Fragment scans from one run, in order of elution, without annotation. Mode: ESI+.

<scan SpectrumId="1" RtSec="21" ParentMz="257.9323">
<moz>116.008 116.987 137.078 173.213 193.185 197.984 199.090 215.877 216.843 222.234 230.049 239.125 240.090 241.155</moz>
<y>280 286 260 344 286 483 304 377 521 347 465 651 752 1000</y>
</scan>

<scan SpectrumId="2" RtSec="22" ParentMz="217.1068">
<moz>110.931 115.061 121.121 128.914 134.957 155.009 157.048 161.052 173.010 173.800 175.011 175.924 189.115 199.057</moz>
<y>136 78 98 153 95 853 98 79 867 102 83 379 167 1000</y>
</scan>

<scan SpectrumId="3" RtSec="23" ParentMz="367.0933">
<moz>138.987 149.100 251.148 293.365 307.149 308.925 311.281 323.034 325.376 339.257 340.136 348.398 349.294 350.220</moz>
<y>76 59 64 60 64 1000 63 74 54 81 358 111 373 130</y>
</scan>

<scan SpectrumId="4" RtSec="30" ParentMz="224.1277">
<moz>58.034 79.060 106.939 128.114 165.131 165.965 167.030 177.172 181.025 182.218 196.129 206.105 207.105 208.024</moz>
<y>390 153 132 132 1000 158 169 344 167 341 570 692 621 198</y>
</scan>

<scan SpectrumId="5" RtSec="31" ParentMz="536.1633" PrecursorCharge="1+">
<moz>128.953 147.065 149.045 221.084 223.063 281.051 299.061 326.964 341.017 344.974 359.030 415.037 428.421 514.801</moz>
<y>58 166 367 86 65 1000 526 74 112 104 60 348 57 55</y>
</scan>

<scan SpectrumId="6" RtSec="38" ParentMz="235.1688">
<moz>95.045 119.011 139.092 147.034 152.981 174.985 177.065 179.061 192.085 193.133 194.124 199.171 217.119 217.972</moz>
<y>132 165 139 136 146 183 203 495 130 410 223 96 1000 277</y>
</scan>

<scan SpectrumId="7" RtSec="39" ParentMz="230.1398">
<moz>110.862 128.023 176.102 212.111 230.140</moz>
<y>16 12 13 15 1000</y>
</scan>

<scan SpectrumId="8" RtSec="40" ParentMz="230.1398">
<moz>81.097 127.076 128.059 153.083 155.971 170.066 188.239 189.199 212.156 213.222</moz>
<y>54 179 315 78 76 99 358 227 277 1000</y>
</scan>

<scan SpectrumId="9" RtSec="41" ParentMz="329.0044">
<moz>174.983 177.026 187.124 209.100 244.928 251.010 252.159 252.983 255.290 269.124 285.119 287.198 288.034 311.326</moz>
<y>161 99 90 58 46 408 75 1000 70 96 68 41 35 165</y>
</scan>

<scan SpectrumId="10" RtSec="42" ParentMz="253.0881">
<moz>111.080 151.057 169.099 175.006 177.017 189.183 193.066 195.049 197.175 207.232 211.135 217.171 235.077 236.086</moz>
<y>85 75 188 139 150 178 146 199 92 142 200 405 1000 105</y>
</scan>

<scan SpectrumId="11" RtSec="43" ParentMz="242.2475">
<moz>150.145 156.951 157.825 178.982 182.175 183.194 197.197 197.928 199.047 199.959 200.899 215.858 224.219 225.135</moz>
<y>115 142 159 84 230 81 114 477 120 183 208 118 1000 382</y>
</scan>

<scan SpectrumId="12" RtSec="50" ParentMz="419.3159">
<moz>127.119 275.228 293.197 331.353 334.928 342.961 359.030 359.976 374.902 378.845 382.975 392.923 401.120 402.201</moz>
<y>1000 610 571 154 285 199 352 476 427 231 164 272 976 196</y>
</scan>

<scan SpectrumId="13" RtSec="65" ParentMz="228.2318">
<moz>97.088 128.124 129.020 147.127 165.132 169.134 170.089 175.186 180.054 186.988 192.169 193.118 210.251 211.257</moz>
<y>144 68 146 86 133 43 107 82 391 431 55 706 1000 787</y>
</scan>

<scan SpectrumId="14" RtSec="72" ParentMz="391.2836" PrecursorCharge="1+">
<moz>71.006 112.976 148.912 167.023 261.054 279.058</moz>
<y>80 282 1000 203 105 911</y>
</scan>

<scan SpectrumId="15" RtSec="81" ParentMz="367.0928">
<moz>177.138 207.120 213.193 247.290 272.202 287.984 291.189 307.018 309.038 331.266 340.198 349.234 350.082 358.336</moz>
<y>41 76 40 101 62 36 48 66 1000 43 406 208 185 53</y>
</scan>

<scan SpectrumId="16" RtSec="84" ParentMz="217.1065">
<moz>107.041 111.046 115.035 116.994 128.989 155.065 155.806 157.157 158.023 173.094 175.089 175.990 197.874 199.132</moz>
<y>47 122 56 59 110 1000 87 349 135 502 102 666 43 766</y>
</scan>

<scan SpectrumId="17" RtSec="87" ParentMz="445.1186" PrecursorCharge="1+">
<moz>341.202 359.079 363.027 385.112 402.977 426.971 428.027 429.165 436.868</moz>
<y>52 35 64 41 40 167 128 1000 109</y>
</scan>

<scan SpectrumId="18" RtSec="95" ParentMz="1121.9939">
<moz>980.582 1002.468 1021.193 1028.616 1039.770 1059.530 1063.269 1075.355 1078.533 1104.106</moz>
<y>409 209 347 1000 153 317 245 229 546 766</y>
</scan>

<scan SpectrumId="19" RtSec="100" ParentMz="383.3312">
<moz>161.054 163.194 271.271 273.128 322.958 323.986 324.866 327.175 339.126 347.837 355.417 356.949 365.023 365.840</moz>
<y>171 125 173 159 807 150 144 360 281 146 133 191 1000 147</y>
</scan>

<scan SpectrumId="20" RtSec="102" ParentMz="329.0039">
<moz>175.046 176.954 189.018 209.056 251.139 252.913 255.228 269.078 269.939 271.047 285.046 310.279 311.162 312.213</moz>
<y>101 55 35 71 552 1000 53 70 35 30 84 51 114 50</y>
</scan>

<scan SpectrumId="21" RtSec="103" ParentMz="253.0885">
<moz>98.962 155.138 165.008 175.080 176.969 193.073 195.082 196.195 197.127 207.221 211.020 217.065 235.172 236.173</moz>
<y>89 71 63 127 65 286 76 85 123 80 128 177 1000 62</y>
</scan>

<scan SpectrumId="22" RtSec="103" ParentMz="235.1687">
<moz>113.057 123.012 128.864 139.095 150.990 161.825 175.066 177.137 179.020 189.089 191.034 192.974 217.099 218.004</moz>
<y>116 67 77 73 39 43 81 73 179 120 67 220 1000 273</y>
</scan>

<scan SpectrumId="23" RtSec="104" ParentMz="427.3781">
<moz>129.002 146.984 185.086 268.283 269.237 285.053 287.253 297.210 315.207 344.990 382.873 385.978 409.115 410.125</moz>
<y>263 45 159 38 1000 71 330 60 300 43 52 37 103 58</y>
</scan>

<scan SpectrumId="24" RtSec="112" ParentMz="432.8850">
<moz>141.160 208.935 275.149 285.154 293.171 320.985 322.983 345.166 348.054 349.003 372.893 375.240 415.132 416.190</moz>
<y>70 90 95 61 84 450 567 112 77 64 140 55 1000 136</y>
</scan>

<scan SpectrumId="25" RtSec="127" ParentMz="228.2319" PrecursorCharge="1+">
<moz>88.024 100.127 109.132 113.912 167.178 168.028 171.994 175.164 181.163 182.905 186.176 193.151 210.125 211.162</moz>
<y>179 50 67 79 164 81 90 113 65 114 272 620 1000 734</y>
</scan>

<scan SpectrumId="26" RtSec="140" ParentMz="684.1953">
<moz>221.132 355.041 359.131 429.113 503.243 567.005 619.592 624.940 629.876 639.786 644.226 652.809 667.027 675.221</moz>
<y>65 278 78 1000 84 56 55 76 107 78 63 102 100 91</y>
</scan>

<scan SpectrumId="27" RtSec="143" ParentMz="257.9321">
<moz>89.085 138.175 144.965 185.062 197.853 198.923 201.045 216.210 216.918 222.180 224.212 235.025 240.216 241.076</moz>
<y>125 145 338 141 801 228 378 145 491 359 158 187 310 1000</y>
</scan>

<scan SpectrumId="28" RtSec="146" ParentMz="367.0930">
<moz>137.028 145.121 184.885 191.202 235.039 296.303 306.980 309.033 322.683 325.918 331.282 340.090</moz>
<y>40 38 46 61 30 41 42 1000 59 67 71 364</y>
</scan>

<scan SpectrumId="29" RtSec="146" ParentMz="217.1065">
<moz>94.940 111.008 129.015 147.026 155.066 157.109 157.999 161.046 173.035 174.146 175.856 193.995 199.007 200.109</moz>
<y>52 86 211 91 829 224 126 85 642 45 1000 36 898 34</y>
</scan>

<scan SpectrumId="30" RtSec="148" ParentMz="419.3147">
<moz>127.029 148.978 275.017 293.165 322.195 328.973 338.995 358.027 359.091 376.991 378.824 397.307 401.198 402.229</moz>
<y>633 281 848 860 227 209 169 196 613 1000 191 182 949 663</y>
</scan>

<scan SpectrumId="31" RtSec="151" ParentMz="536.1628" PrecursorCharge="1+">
<moz>147.066 149.045 161.910 221.084 223.064 281.051 299.061 326.966 341.018 344.976 359.026 373.344 379.687 415.037</moz>
<y>175 429 53 119 63 1000 583 151 129 112 75 55 63 401</y>
</scan>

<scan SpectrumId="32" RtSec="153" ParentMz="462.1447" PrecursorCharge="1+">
<moz>125.993 342.331 365.086 381.708 401.977 403.082 404.959 413.749 418.112 418.907 420.021 443.679 444.518 445.153</moz>
<y>34 62 39 47 71 34 32 30 30 34 33 120 113 1000</y>
</scan>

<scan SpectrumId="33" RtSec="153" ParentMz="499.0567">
<moz>380.863 401.199 414.371 415.067 416.965 432.013 437.181 439.172 454.942 460.866 480.760 481.727 483.751 490.388</moz>
<y>162 507 152 257 263 163 157 127 213 176 1000 794 151 161</y>
</scan>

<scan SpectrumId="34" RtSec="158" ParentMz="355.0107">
<moz>102.977 204.204 244.163 255.305 261.034 261.969 266.863 293.075 309.126 313.315 319.117 337.249 346.035 347.289</moz>
<y>90 51 68 48 1000 109 73 118 111 50 77 263 155 78</y>
</scan>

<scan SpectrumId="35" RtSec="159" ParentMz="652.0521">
<moz>346.202 369.147 449.032 478.853 523.407 532.235 554.568 571.988 613.171 622.781 633.801 634.505 635.561 640.396</moz>
<y>46 99 1000 46 44 71 54 54 45 51 103 109 282 52</y>
</scan>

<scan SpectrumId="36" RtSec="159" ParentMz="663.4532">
<moz>524.216 542.159 551.438 607.441 646.035</moz>
<y>65 109 167 1000 44</y>
</scan>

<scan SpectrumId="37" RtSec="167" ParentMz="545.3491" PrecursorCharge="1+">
<moz>483.577 487.294 499.424 500.239 501.280 509.439 510.448 513.490 526.314 527.414 528.395 533.789 535.718 536.659</moz>
<y>55 74 97 79 84 70 129 53 84 1000 396 115 50 328</y>
</scan>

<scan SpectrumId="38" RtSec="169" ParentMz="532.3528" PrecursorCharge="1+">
<moz>319.109 375.172 431.234 487.297 532.355</moz>
<y>41 1000 907 349 58</y>
</scan>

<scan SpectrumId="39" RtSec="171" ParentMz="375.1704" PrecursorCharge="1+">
<moz>263.047 319.109 375.172</moz>
<y>465 1000 592</y>
</scan>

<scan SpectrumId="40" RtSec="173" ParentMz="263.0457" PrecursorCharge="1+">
<moz>108.980 128.024 165.187 179.219 203.091 205.160 217.188 218.190 220.230 221.196 227.109 235.188 244.091 245.147</moz>
<y>91 63 57 57 80 56 103 59 78 58 98 55 238 1000</y>
</scan>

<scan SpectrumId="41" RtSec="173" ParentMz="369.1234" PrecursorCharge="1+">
<moz>116.070 160.043 161.046 162.038 176.070 208.097 217.064 218.067 219.059 222.037 234.058 236.053 336.109 337.102</moz>
<y>83 407 228 1000 84 85 124 135 446 144 71 70 53 293</y>
</scan>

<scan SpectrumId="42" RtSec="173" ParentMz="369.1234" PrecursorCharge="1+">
<moz>115.973 159.977 160.948 161.936 207.962 208.969 210.004 234.074 337.120 351.271</moz>
<y>31 274 219 1000 168 34 44 63 197 35</y>
</scan>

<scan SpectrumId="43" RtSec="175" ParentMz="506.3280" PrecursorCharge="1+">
<moz>99.044 133.086 320.113 321.112 375.171 376.175 377.178 432.237 433.241 489.303</moz>
<y>32 42 62 33 145 697 1000 308 918 373</y>
</scan>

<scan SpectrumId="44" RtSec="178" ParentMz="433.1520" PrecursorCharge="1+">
<moz>279.056 320.985 376.206 377.146 415.255 416.257</moz>
<y>34 67 124 493 391 1000</y>
</scan>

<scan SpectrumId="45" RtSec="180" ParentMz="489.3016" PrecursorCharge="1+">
<moz>376.239 377.236 431.382 432.353 433.304 471.408 472.394 480.817</moz>
<y>80 121 39 307 1000 41 52 193</y>
</scan>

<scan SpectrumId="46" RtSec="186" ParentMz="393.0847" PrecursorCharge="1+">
<moz>141.070 151.015 163.015 175.015 227.047 239.047 337.023 393.086</moz>
<y>34 51 110 58 32 60 1000 438</y>
</scan>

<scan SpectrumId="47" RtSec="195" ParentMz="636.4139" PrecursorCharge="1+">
<moz>128.953 133.086 160.034 176.041 176.066 186.996 226.104 242.037 308.067 324.041</moz>
<y>45 153 1000 57 73 32 88 109 155 254</y>
</scan>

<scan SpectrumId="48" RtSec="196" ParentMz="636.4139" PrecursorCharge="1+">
<moz>323.968 470.918 472.111 473.155 487.243 488.146 552.832 554.163 555.219 569.994 618.672 619.517 628.226</moz>
<y>81 33 453 119 44 407 32 1000 117 42 66 878 34</y>
</scan>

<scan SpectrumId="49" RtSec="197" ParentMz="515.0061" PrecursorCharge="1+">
<moz>104.992 186.995 268.998</moz>
<y>311 1000 511</y>
</scan>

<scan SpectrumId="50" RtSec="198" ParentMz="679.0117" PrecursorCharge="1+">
<moz>433.131 514.213 515.013 591.294 596.985 619.524 620.995 628.223 635.243 635.993 650.666 654.460 657.562 661.469</moz>
<y>58 149 1000 54 161 44 87 35 60 40 53 63 41 40</y>
</scan>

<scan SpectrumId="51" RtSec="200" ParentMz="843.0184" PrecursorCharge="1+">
<moz>294.249 425.344 469.312 491.276 550.355 591.911 635.498 649.579 706.317 755.813 807.669 820.943 825.539 826.217</moz>
<y>1000 453 790 416 429 598 677 948 901 613 411 528 960 714</y>
</scan>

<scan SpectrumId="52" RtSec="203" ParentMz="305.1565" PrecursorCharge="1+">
<moz>112.021 128.932 137.029 164.873 174.121 203.201 205.044 245.081 247.107 249.176 259.258 261.140 287.191 288.165</moz>
<y>699 185 174 146 223 110 190 190 171 136 201 359 1000 277</y>
</scan>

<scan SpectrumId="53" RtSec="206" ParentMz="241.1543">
<moz>109.112 123.070 127.118 133.090 134.999 167.162 169.106 177.106 179.070 180.892 195.228 197.114 209.125 223.148</moz>
<y>80 81 83 142 106 57 103 260 103 112 54 62 108 1000</y>
</scan>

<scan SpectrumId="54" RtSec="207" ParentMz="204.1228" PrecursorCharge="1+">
<moz>85.043 145.077 146.104 147.094 168.090 172.115 174.205 175.982 185.235 186.202 187.066</moz>
<y>350 1000 32 37 99 84 51 48 110 333 202</y>
</scan>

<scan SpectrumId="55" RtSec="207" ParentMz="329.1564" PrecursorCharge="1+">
<moz>98.984 123.041 124.962 137.058 174.992 176.066 181.083 183.063 186.912 197.078 226.885 255.120 319.675 329.156</moz>
<y>1000 102 50 93 183 674 136 100 104 147 144 362 55 479</y>
</scan>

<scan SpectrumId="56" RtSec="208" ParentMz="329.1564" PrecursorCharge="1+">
<moz>123.029 137.023 175.009 175.984 176.995 183.193 195.156 197.135 250.923 253.012 255.225 283.310 311.087 312.107</moz>
<y>56 103 119 329 64 109 101 70 371 1000 319 53 62 73</y>
</scan>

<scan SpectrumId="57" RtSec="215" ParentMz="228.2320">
<moz>73.922 88.095 116.107 150.113 164.967 168.118 170.092 172.152 182.098 186.992 192.230 195.862 210.178 211.134</moz>
<y>80 384 193 211 85 218 116 112 167 117 584 133 922 1000</y>
</scan>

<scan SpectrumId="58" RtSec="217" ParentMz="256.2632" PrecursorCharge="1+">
<moz>96.064 116.085 140.120 151.069 161.094 172.132 174.118 183.179 196.180 197.237 210.050 211.225 238.241 239.253</moz>
<y>126 113 170 89 218 117 256 92 633 92 205 100 846 1000</y>
</scan>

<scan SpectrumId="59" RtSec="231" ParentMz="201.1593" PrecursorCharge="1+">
<moz>57.966 74.041 101.933 123.047 138.027 144.982 153.046 156.018 159.974 168.057 171.017 173.089 183.055 184.046</moz>
<y>109 1000 171 154 713 63 43 456 48 317 343 144 185 143</y>
</scan>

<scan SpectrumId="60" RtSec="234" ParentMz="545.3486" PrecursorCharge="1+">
<moz>249.089 324.329 351.228 357.358 380.163 414.286 424.978 482.377 487.331 499.720 527.378 528.424 536.314 537.055</moz>
<y>194 610 545 175 405 298 192 176 292 171 1000 745 437 245</y>
</scan>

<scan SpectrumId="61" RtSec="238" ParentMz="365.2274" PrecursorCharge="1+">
<moz>174.016 203.029 232.192 251.127 253.212 263.183 265.189 292.142 302.206 305.235 321.190 329.306 347.238 348.148</moz>
<y>1000 206 181 179 114 93 105 106 127 211 98 138 628 188</y>
</scan>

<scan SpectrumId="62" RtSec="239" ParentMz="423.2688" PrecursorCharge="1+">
<moz>153.169 295.142 321.276 329.264 335.319 361.154 362.165 363.261 365.376 380.342 387.424 405.350 406.351 414.769</moz>
<y>154 145 117 126 170 203 128 245 432 200 117 1000 220 734</y>
</scan>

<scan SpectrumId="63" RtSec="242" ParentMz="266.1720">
<moz>111.071 149.061 165.094 179.146 206.196 207.118 209.038 210.118 220.126 238.242 247.182 248.125 249.215</moz>
<y>37 47 86 46 105 49 212 65 45 67 216 1000 290</y>
</scan>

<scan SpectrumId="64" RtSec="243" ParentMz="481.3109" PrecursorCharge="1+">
<moz>157.018 353.260 369.170 387.311 397.217 405.200 423.357 458.976 463.334 464.279 464.940 472.897</moz>
<y>40 33 58 55 51 127 65 43 88 287 187 1000</y>
</scan>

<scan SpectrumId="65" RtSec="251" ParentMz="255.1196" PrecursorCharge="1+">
<moz>122.982 137.111 138.087 140.091 181.086 183.163 195.112 197.197 199.108 219.256 227.162 236.250 237.183 238.243</moz>
<y>309 179 86 76 552 36 1000 96 53 72 40 112 560 46</y>
</scan>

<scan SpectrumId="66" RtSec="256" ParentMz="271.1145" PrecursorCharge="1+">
<moz>113.099 123.097 136.949 138.118 139.012 141.020 181.055 183.109 197.071 211.221 225.164 239.036 253.182 254.196</moz>
<y>105 152 234 121 382 74 100 171 1000 68 323 126 353 83</y>
</scan>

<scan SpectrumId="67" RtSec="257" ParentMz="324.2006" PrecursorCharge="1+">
<moz>157.205 158.849 184.889 190.944 235.943 249.196</moz>
<y>452 533 929 739 511 1000</y>
</scan>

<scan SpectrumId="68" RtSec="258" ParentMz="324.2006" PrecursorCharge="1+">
<moz>193.132 247.059 251.070 262.065 263.703 265.043 267.196 277.071 288.191 289.133 306.221 307.146 308.280 314.918</moz>
<y>201 86 213 72 85 221 257 130 393 126 1000 617 87 74</y>
</scan>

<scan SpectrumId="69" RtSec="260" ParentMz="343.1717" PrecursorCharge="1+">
<moz>123.075 136.990 181.079 183.134 195.045 197.084 211.105 225.043 243.153 255.141 269.122 285.196 311.226 325.318</moz>
<y>158 90 234 127 205 147 216 64 68 1000 294 52 54 128</y>
</scan>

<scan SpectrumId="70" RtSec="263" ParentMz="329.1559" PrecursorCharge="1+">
<moz>123.045 136.990 138.008 139.069 181.055 183.050 195.069 197.077 237.129 251.144 253.000 255.136 269.147 311.226</moz>
<y>101 266 36 67 191 232 221 478 51 60 106 1000 120 74</y>
</scan>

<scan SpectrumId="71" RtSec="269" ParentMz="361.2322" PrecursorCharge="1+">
<moz>237.205 239.183 242.917 261.148 269.235 301.228 303.369 304.279 316.943 325.287 329.185 332.219 343.205 344.329</moz>
<y>243 101 222 110 302 431 209 160 370 206 114 303 1000 804</y>
</scan>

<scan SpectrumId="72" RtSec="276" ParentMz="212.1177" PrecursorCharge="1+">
<moz>123.045 147.141 148.180 149.189 152.096 153.137 154.163 166.176 170.139 176.224 177.108 178.035 194.124 195.172</moz>
<y>45 54 284 86 94 106 50 54 68 121 295 47 1000 892</y>
</scan>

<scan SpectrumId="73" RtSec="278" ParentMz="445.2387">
<moz>137.001 181.011 195.013 237.082 239.173 253.091 255.090 311.260 313.243 371.231 385.211 427.335 428.344 429.095</moz>
<y>107 298 617 87 101 518 121 278 418 1000 493 107 102 893</y>
</scan>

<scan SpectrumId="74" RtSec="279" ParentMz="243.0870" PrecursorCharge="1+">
<moz>123.077 138.049 169.120 183.093 184.142 197.251 207.168 208.197 215.025 224.206 225.149 226.176</moz>
<y>51 163 46 624 47 53 63 32 49 56 353 1000</y>
</scan>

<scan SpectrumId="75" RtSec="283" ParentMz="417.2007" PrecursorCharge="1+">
<moz>197.038 271.146 285.268 329.238 332.997 357.178 371.017 381.263 389.268 398.289 399.195 400.235 408.342 409.404</moz>
<y>240 271 233 401 358 468 251 296 337 783 748 1000 238 397</y>
</scan>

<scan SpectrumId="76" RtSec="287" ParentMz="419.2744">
<moz>127.071 193.100 221.122 275.004 293.198 319.268 320.247 335.232 343.066 359.065 359.869 363.225 401.254 402.304</moz>
<y>426 244 226 369 301 236 248 416 329 220 258 218 1000 371</y>
</scan>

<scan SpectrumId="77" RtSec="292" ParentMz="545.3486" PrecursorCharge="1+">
<moz>230.131 237.097 299.295 308.670 460.119 461.040 471.355 485.251 492.791 502.250 527.253 528.254 536.524 537.426</moz>
<y>172 179 149 229 149 343 177 469 201 168 841 1000 537 160</y>
</scan>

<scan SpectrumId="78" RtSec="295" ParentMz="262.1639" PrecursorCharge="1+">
<moz>92.011 99.984 127.917 149.059 165.070 183.080 187.125 193.076 245.036</moz>
<y>52 62 72 113 436 1000 55 98 150</y>
</scan>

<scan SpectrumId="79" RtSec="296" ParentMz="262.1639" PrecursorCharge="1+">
<moz>139.157 163.184 165.018 173.127 185.019 199.011 201.806 203.037 204.131 217.975 227.181 231.060 244.229 245.175</moz>
<y>101 84 92 120 74 109 86 138 74 126 306 91 1000 494</y>
</scan>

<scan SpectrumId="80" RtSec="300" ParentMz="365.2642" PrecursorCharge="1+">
<moz>137.016 193.133 211.258 251.198 259.298 277.295 282.951 291.238 305.280 307.183 320.253 321.222 347.325 348.310</moz>
<y>68 75 69 104 85 98 75 81 137 260 1000 73 702 141</y>
</scan>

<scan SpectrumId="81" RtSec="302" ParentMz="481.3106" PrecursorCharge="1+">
<moz>123.024 156.989 215.160 353.292 368.998 387.316 405.287 421.174 423.330 425.339 436.425 463.459 464.392 473.074</moz>
<y>97 260 126 94 134 317 1000 168 901 127 92 420 111 120</y>
</scan>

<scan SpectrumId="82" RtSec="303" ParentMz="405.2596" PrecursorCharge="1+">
<moz>231.026 279.214 302.983 304.222 320.117 342.236 345.159 347.055 349.254 359.072 360.129 360.870 387.231 388.323</moz>
<y>77 76 116 1000 126 61 154 153 84 160 488 72 514 302</y>
</scan>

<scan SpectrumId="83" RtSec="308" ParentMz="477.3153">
<moz>157.121 207.216 229.171 251.219 378.166 383.389 391.704 401.318 419.365 432.933 442.412 459.373 460.399 466.403</moz>
<y>149 253 176 230 249 232 304 289 652 244 209 664 1000 249</y>
</scan>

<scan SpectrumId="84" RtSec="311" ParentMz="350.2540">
<moz>210.027 266.114 287.139 289.976 292.260 293.231 304.252 305.365 306.299 308.177 314.375 322.245 332.233 333.264</moz>
<y>168 148 227 245 994 169 156 179 194 181 270 215 1000 352</y>
</scan>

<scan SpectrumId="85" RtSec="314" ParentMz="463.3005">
<moz>291.196 308.079 361.062 369.354 377.967 387.226 403.245 403.983 405.247 420.090 428.310 445.406 446.258 454.712</moz>
<y>94 89 123 224 146 214 345 132 363 99 277 392 1000 87</y>
</scan>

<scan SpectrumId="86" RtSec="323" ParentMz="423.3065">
<moz>215.225 309.208 329.364 335.284 339.090 347.240 349.299 363.320 365.242 378.246 388.151 405.385 406.407 415.233</moz>
<y>79 71 91 92 141 640 65 216 575 1000 62 404 89 75</y>
</scan>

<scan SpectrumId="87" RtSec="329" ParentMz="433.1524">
<moz>215.091 223.006 245.017 279.072 313.359 320.980 322.850 334.162 335.192 377.091 378.086 389.166 415.226 416.333</moz>
<y>112 114 119 300 71 667 167 469 99 1000 87 96 227 174</y>
</scan>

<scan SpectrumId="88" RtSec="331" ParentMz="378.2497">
<moz>292.182 320.337 322.246 332.199 360.266 361.274</moz>
<y>1000 44 35 41 822 115</y>
</scan>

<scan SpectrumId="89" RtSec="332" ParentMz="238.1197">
<moz>156.103 180.124 195.081 196.139 203.221 219.188 221.241</moz>
<y>1000 263 40 102 74 40 157</y>
</scan>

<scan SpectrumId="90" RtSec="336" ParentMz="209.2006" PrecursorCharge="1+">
<moz>113.065 123.101 126.938 133.094 135.146 139.104 149.019 151.126 153.156 163.140 167.089 173.149 181.152 191.101</moz>
<y>60 267 43 38 78 63 437 102 86 75 101 77 54 1000</y>
</scan>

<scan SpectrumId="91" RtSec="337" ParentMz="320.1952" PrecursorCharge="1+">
<moz>99.026 124.977 139.092 157.037 221.171 237.139 246.209 260.296 264.124 275.194 278.772 301.299 302.230 303.238</moz>
<y>130 116 73 120 62 230 79 60 324 115 80 351 1000 349</y>
</scan>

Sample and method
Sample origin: Homo sapiens
MS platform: LTQ Orbitrap Velos
Material: Calu-3 2B4 cells
Treatment: MERS-CoV delta4b mutant infection
Method: lipidomics, positive mode
Time: 3 hours
Dataset: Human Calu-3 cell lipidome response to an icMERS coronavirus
